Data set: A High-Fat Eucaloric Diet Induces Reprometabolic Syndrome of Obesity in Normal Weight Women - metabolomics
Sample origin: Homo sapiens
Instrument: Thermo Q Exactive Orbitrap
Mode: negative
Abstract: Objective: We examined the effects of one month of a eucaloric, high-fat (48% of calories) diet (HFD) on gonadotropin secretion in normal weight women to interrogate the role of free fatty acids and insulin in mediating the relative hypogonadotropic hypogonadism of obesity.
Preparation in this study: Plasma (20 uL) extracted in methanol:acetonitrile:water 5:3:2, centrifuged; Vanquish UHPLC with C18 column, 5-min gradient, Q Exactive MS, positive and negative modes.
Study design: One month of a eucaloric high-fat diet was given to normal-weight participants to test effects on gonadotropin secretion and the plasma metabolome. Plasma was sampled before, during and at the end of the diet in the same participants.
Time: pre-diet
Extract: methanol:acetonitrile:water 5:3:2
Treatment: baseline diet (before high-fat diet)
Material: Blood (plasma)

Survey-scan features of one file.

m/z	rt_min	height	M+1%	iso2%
131.035	1.10	2.5e4	-	-
197.903	1.10	2.5e4	-	-
204.063	1.10	2.2e4	-	-
160.051	1.10	2.1e4	-	-
154.025	1.10	2.0e4	-	-
230.916	1.10	1.9e4	-	-
167.046	1.10	1.9e4	-	-
123.030	1.10	1.5e4	-	-
147.067	1.10	1.5e4	-	-
189.077	1.10	1.5e4	-	-
137.054	1.10	1.5e4	-	-
147.030	1.10	1.4e4	-	-
153.041	1.10	1.4e4	-	-
158.056	1.10	1.3e4	-	-
134.046	1.10	1.2e4	-	-
111.044	1.10	1.1e4	-	-
156.990	1.10	1.1e4	-	-
196.072	1.10	1.0e4	-	-
93.008	1.10	7.2e4	-	-
107.035	1.10	3.2e4	-	-
113.071	1.10	2.0e4	-	-
121.051	1.10	1.9e4	-	-
157.051	1.10	1.6e4	-	-
121.003	1.10	1.4e4	-	-
116.893	1.10	1.3e4	-	-
161.099	1.10	1.1e4	-	-
172.964	1.10	1.1e4	-	-
276.879	1.10	1.1e4	-	-
131.035	1.13	1.7e4	-	-
214.072	1.13	1.2e4	-	-
118.926	1.14	2.3e5	-	-
174.961	1.14	2.7e4	-	-
118.013	1.14	2.1e4	-	-
167.057	1.14	1.7e4	-	-
247.886	1.14	1.3e4	-	-
187.097	1.14	1.0e4	-	-
147.044	1.15	1.9e4	-	-
116.934	1.15	1.6e4	-	-
155.007	1.15	1.1e4	-	-
116.938	1.16	1.3e4	-	-
106.013	1.17	2.2e4	-	-
110.974	1.17	1.5e4	-	-
157.024	1.17	1.3e4	-	-
78.965	1.17	1.2e4	-	-
160.935	1.17	1.1e4	-	-
90.008	1.17	3.8e4	-	-
215.914	1.17	1.3e4	-	-
100.022	1.17	1.2e4	-	-
198.051	1.17	1.1e4	-	-
182.988	1.19	1.3e4	-	-
166.025	1.19	1.2e4	-	-
186.051	1.19	1.1e4	-	-
229.930	1.20	1.3e4	-	-
192.077	1.20	1.2e4	-	-
79.956	1.20	1.4e4	-	-
158.949	1.20	1.3e4	-	-
238.870	1.21	3.7e4	-	-
139.014	1.21	3.2e4	-	-
94.976	1.21	2.5e4	-	-
149.035	1.21	2.4e4	-	-
177.967	1.22	2.9e4	-	-
107.049	1.22	2.7e4	-	-
232.059	1.22	2.5e4	-	-
157.005	1.22	2.3e4	-	-
159.040	1.22	2.1e4	-	-
130.013	1.22	2.0e4	-	-
131.035	1.22	1.9e4	-	-
207.077	1.22	1.5e4	-	-
126.904	1.22	1.4e4	-	-
139.943	1.22	1.3e4	-	-
173.046	1.22	1.3e4	-	-
126.038	1.22	1.2e4	-	-
145.032	1.22	1.1e4	-	-
185.118	1.22	1.0e4	-	-
124.014	1.22	4.3e4	-	-
237.007	1.24	2.2e4	-	-
345.003	1.24	1.8e4	-	-
196.910	1.24	1.4e4	-	-
190.050	1.24	1.2e4	-	-
188.006	1.24	1.1e4	-	-
156.943	1.25	1.9e4	-	-
138.889	1.25	1.1e4	-	-
118.003	1.26	1.2e4	-	-
125.054	1.27	1.1e4	-	-
154.946	1.28	2.4e5	-	-
174.954	1.28	1.5e5	-	-
232.979	1.28	7.9e4	-	-
257.925	1.28	4.8e4	-	-
149.060	1.28	3.3e4	-	-
310.902	1.28	2.7e4	-	-
155.946	1.28	2.5e4	-	-
236.870	1.28	2.1e4	-	-
275.881	1.28	1.8e4	-	-
289.897	1.28	1.4e4	-	-
158.126	1.28	1.3e4	-	-
128.071	1.28	1.2e4	-	-
311.014	1.28	1.1e4	-	-
169.086	1.28	1.1e4	-	-
243.909	1.29	3.7e4	-	-
207.942	1.29	1.5e4	-	-
212.917	1.29	1.1e4	-	-
272.895	1.30	1.4e4	-	-
109.014	1.30	1.1e4	-	-
156.029	1.30	1.0e4	-	-
85.003	1.30	3.1e5	-	-
344.998	1.32	1.6e4	-	-
131.035	1.32	1.5e4	-	-
117.931	1.32	1.4e4	-	-
214.939	1.32	1.3e4	-	-
292.946	1.32	1.1e4	-	-
115.002	1.33	1.2e4	-	-
100.998	1.34	1.9e5	-	-
93.027	1.35	2.0e4	-	-
160.938	1.35	1.9e4	-	-
115.001	1.35	1.4e4	-	-
99.990	1.37	2.7e4	-	-
118.926	1.39	2.3e5	-	-
173.957	1.39	1.8e5	-	-
208.934	1.39	1.9e4	-	-
128.009	1.39	1.2e4	-	-
210.913	1.39	1.1e4	-	-
173.081	1.39	1.1e4	-	-
272.884	1.40	8.9e4	-	-
156.998	1.40	5.4e4	-	-
256.846	1.40	3.6e4	-	-
156.004	1.40	3.5e4	-	-
254.907	1.40	2.7e4	-	-
219.077	1.40	2.4e4	-	-
273.883	1.40	1.8e4	-	-
83.026	1.40	1.8e4	-	-
350.861	1.40	1.6e4	-	-
190.928	1.40	1.4e4	-	-
155.007	1.40	1.1e4	-	-
156.920	1.40	1.1e5	-	-
138.909	1.40	7.2e4	-	-
136.969	1.40	1.9e4	-	-
200.910	1.40	1.8e4	-	-
157.920	1.40	1.5e4	-	-
194.939	1.41	1.3e5	-	-
234.898	1.41	2.0e4	-	-
314.928	1.41	1.9e4	-	-
195.939	1.41	1.7e4	-	-
182.923	1.41	1.5e4	-	-
196.868	1.41	1.3e4	-	-
196.936	1.41	1.2e4	-	-
76.957	1.41	1.2e4	-	-
156.954	1.42	1.5e5	-	-
254.961	1.42	9.0e4	-	-
178.902	1.42	7.8e4	-	-
178.962	1.42	4.8e4	-	-
180.925	1.42	4.3e4	-	-
244.875	1.42	3.7e4	-	-
222.927	1.42	3.5e4	-	-
234.932	1.42	3.0e4	-	-
174.920	1.42	2.2e4	-	-
206.950	1.42	2.1e4	-	-
154.935	1.42	2.0e4	-	-
162.959	1.42	2.2e5	-	-
100.984	1.42	1.5e5	-	-
228.932	1.42	1.3e5	-	-
188.939	1.42	1.1e5	-	-
200.944	1.42	5.7e4	-	-
122.966	1.42	5.3e4	-	-
270.943	1.42	4.4e4	-	-
166.957	1.42	4.0e4	-	-
182.988	1.42	3.3e4	-	-
164.977	1.42	2.7e4	-	-
246.898	1.42	1.7e4	-	-
124.982	1.42	1.5e4	-	-
400.870	1.42	1.4e4	-	-
240.945	1.43	1.1e5	-	-
204.970	1.43	1.0e5	-	-
198.965	1.43	8.2e4	-	-
150.961	1.43	5.6e4	-	-
163.967	1.43	4.9e4	-	-
262.928	1.43	4.4e4	-	-
294.904	1.43	4.2e4	-	-
144.974	1.43	3.8e4	-	-
164.964	1.43	3.5e4	-	-
276.943	1.43	2.0e4	-	-
334.897	1.43	2.0e4	-	-
164.956	1.43	1.7e4	-	-
118.950	1.43	1.3e4	-	-
190.954	1.44	3.6e5	-	-
184.949	1.44	2.4e5	-	-
258.943	1.44	2.1e5	-	-
256.927	1.44	1.2e5	-	-
230.955	1.44	9.3e4	-	-
206.897	1.44	9.0e4	-	-
296.920	1.44	5.3e4	-	-
168.972	1.44	4.9e4	-	-
252.938	1.44	4.3e4	-	-
338.930	1.44	3.6e4	-	-
274.886	1.44	3.4e4	-	-
208.921	1.44	3.4e4	-	-
220.913	1.44	3.2e4	-	-
224.942	1.44	3.1e4	-	-
230.947	1.44	2.8e4	-	-
246.891	1.44	2.8e4	-	-
177.982	1.44	2.6e4	-	-
